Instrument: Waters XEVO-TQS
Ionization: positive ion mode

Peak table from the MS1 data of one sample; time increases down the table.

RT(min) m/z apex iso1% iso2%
4.20 119.340 1.1e7 - -
4.20 138.617 1.0e7 - -
4.20 102.049 1.0e7 - -
4.20 142.203 1.0e7 - -
4.20 111.847 1.0e7 - -
4.20 88.023 9.7e6 - -
4.20 141.371 9.4e6 - -
4.20 102.305 9.4e6 - -
4.20 74.318 9.3e6 - -
4.20 103.074 9.0e6 - -
4.20 126.385 9.0e6 - -
4.20 130.676 8.5e6 - -
4.20 121.966 8.3e6 - -
4.20 108.966 8.2e6 - -
4.23 56.065 1.9e7 - -
4.23 56.129 1.6e7 - -
4.23 96.413 1.6e7 - -
4.23 55.745 1.5e7 - -
4.23 56.321 1.4e7 - -
4.23 95.580 1.3e7 - -
4.23 56.257 1.3e7 - -
4.23 84.885 1.2e7 - -
4.23 156.228 1.1e7 - -
4.23 115.178 1.1e7 - -
4.23 74.254 1.1e7 - -
4.23 85.205 1.1e7 - -
4.23 98.398 1.1e7 - -
4.23 84.373 1.1e7 - -
4.23 72.204 1.1e7 - -
4.23 73.805 1.1e7 - -
4.23 160.327 1.0e7 - -
4.23 141.307 1.0e7 - -
4.23 191.962 1.0e7 - -
4.23 59.395 1.0e7 - -
4.23 146.110 9.9e6 - -
4.23 161.992 9.8e6 - -
4.23 155.652 9.7e6 - -
4.23 155.716 9.4e6 - -
4.23 146.366 9.1e6 - -
4.23 159.238 9.0e6 - -
4.23 73.677 8.6e6 - -
4.23 141.243 8.6e6 - -
4.23 126.897 8.6e6 - -
4.23 128.755 8.6e6 - -
4.27 143.228 1.1e7 - -
4.33 191.770 8.3e6 - -
4.37 218.985 8.1e6 - -
4.40 301.141 6.7e6 - -
4.47 159.174 9.2e6 - -
4.50 55.937 1.6e7 - -
4.50 55.681 1.6e7 - -
4.50 74.190 1.5e7 - -
4.50 138.553 1.2e7 - -
4.50 192.346 1.2e7 - -
4.50 161.607 1.2e7 - -
4.50 179.538 1.1e7 - -
4.50 88.151 1.1e7 - -
4.50 144.188 9.1e6 - -
4.50 143.868 9.0e6 - -
4.54 60.484 1.8e7 - -
4.54 87.511 1.5e7 - -
4.54 84.245 1.4e7 - -
4.54 74.126 1.3e7 - -
4.54 85.269 1.1e7 - -
4.54 112.040 1.1e7 - -
4.54 100.128 1.1e7 - -
4.54 160.198 1.1e7 - -
4.54 121.326 1.1e7 - -
4.54 156.292 1.1e7 - -
4.54 72.076 9.9e6 - -
4.54 74.318 9.9e6 - -
4.54 83.348 9.9e6 - -
4.54 140.986 9.9e6 - -
4.54 109.158 9.8e6 - -
4.54 84.821 9.8e6 - -
4.54 82.708 9.6e6 - -
4.54 87.831 9.3e6 - -
4.54 140.794 9.1e6 - -
4.54 130.420 9.1e6 - -
4.54 102.177 9.0e6 - -
4.54 114.025 8.8e6 - -
4.54 139.385 8.7e6 - -
4.54 139.706 8.5e6 - -
4.57 56.065 1.9e7 - -
4.57 55.809 1.7e7 - -
4.57 56.129 1.7e7 - -
4.57 55.873 1.6e7 - -
4.57 163.400 1.6e7 - -
4.57 73.805 1.3e7 - -
4.57 55.616 1.3e7 - -
4.57 116.458 1.2e7 - -
4.57 85.141 1.2e7 - -
4.57 138.809 1.1e7 - -
4.57 117.611 1.1e7 - -
4.57 73.741 1.1e7 - -
4.57 98.655 1.1e7 - -
4.57 113.448 1.1e7 - -
4.57 55.552 1.0e7 - -
4.57 126.321 1.0e7 - -
4.57 192.282 1.0e7 - -
4.57 127.218 9.9e6 - -
4.57 162.056 9.8e6 - -
4.57 119.340 9.7e6 - -
4.57 171.405 9.6e6 - -
4.57 120.685 9.5e6 - -
4.57 131.444 9.5e6 - -
4.57 174.223 9.5e6 - -
4.57 155.780 9.2e6 - -
4.57 125.681 9.0e6 - -
4.57 99.807 8.9e6 - -
4.57 162.248 8.9e6 - -
4.57 117.803 8.9e6 - -
4.57 158.982 8.6e6 - -
4.57 125.745 8.2e6 - -
4.57 170.765 8.2e6 - -
4.57 170.125 8.1e6 - -
4.61 59.523 1.9e7 - -
4.61 56.321 1.5e7 - -
4.61 56.257 1.4e7 - -
4.61 59.459 1.4e7 - -
4.61 160.455 1.2e7 - -
4.61 133.430 1.1e7 - -
4.61 73.869 1.1e7 - -
4.61 99.359 1.1e7 - -
4.61 145.533 1.0e7 - -
4.61 126.385 1.0e7 - -
4.61 122.094 1.0e7 - -
4.61 87.959 9.9e6 - -
4.61 88.087 9.8e6 - -
4.61 120.621 9.7e6 - -
4.61 102.113 9.5e6 - -
4.61 129.331 9.2e6 - -
4.61 115.114 9.1e6 - -
4.61 174.159 9.1e6 - -
4.61 127.025 8.4e6 - -
4.64 84.757 1.1e7 - -
4.64 99.999 1.1e7 - -
4.64 143.996 8.7e6 - -
4.64 114.281 8.2e6 - -
4.71 197.021 7.4e6 - -
4.71 301.013 6.8e6 - -
4.74 278.538 1.1e7 - -
4.74 218.985 7.8e6 - -
4.74 282.956 6.9e6 - -
4.74 283.212 6.4e6 - -
4.78 218.921 7.4e6 - -
4.88 60.484 2.0e7 - -
4.88 55.681 1.4e7 - -
4.88 97.694 1.3e7 - -
4.88 74.254 1.2e7 - -
4.88 117.867 1.2e7 - -
4.88 116.266 1.1e7 - -
4.88 73.741 1.0e7 - -
4.88 100.192 9.9e6 - -
4.88 127.282 9.5e6 - -
4.88 125.809 9.5e6 - -
4.88 159.878 9.3e6 - -
4.88 283.148 8.8e6 - -
4.91 138.489 2.0e7 - -
4.91 55.873 2.0e7 - -
4.91 61.381 1.8e7 - -
4.91 128.434 1.6e7 - -
4.91 56.001 1.6e7 - -
4.91 55.745 1.5e7 - -
4.91 59.459 1.3e7 - -
4.91 120.813 1.3e7 - -
4.91 112.296 1.3e7 - -
4.91 74.190 1.3e7 - -
4.91 145.533 1.2e7 - -
4.91 59.331 1.2e7 - -
4.91 59.395 1.2e7 - -
4.91 115.242 1.1e7 - -
4.91 279.690 1.1e7 - -
4.91 83.348 1.1e7 - -
4.91 144.060 1.1e7 - -
4.91 111.976 1.1e7 - -
4.91 59.203 1.1e7 - -
4.91 146.174 1.1e7 - -
4.91 122.094 1.1e7 - -
4.91 160.198 1.0e7 - -
4.91 102.177 1.0e7 - -
4.91 140.858 9.9e6 - -
4.91 170.957 9.6e6 - -
4.91 58.947 9.5e6 - -
4.91 160.262 9.5e6 - -
4.91 114.921 9.5e6 - -
4.91 128.819 9.2e6 - -
4.91 141.371 8.9e6 - -
4.91 114.857 8.8e6 - -
4.91 162.248 8.5e6 - -
4.91 127.602 8.2e6 - -
4.91 128.755 8.1e6 - -
4.95 56.129 1.8e7 - -
4.95 55.809 1.6e7 - -
4.95 119.404 1.3e7 - -
4.95 82.964 1.3e7 - -
4.95 97.438 1.3e7 - -
4.95 74.318 1.2e7 - -
4.95 131.444 1.1e7 - -
4.95 129.331 1.1e7 - -
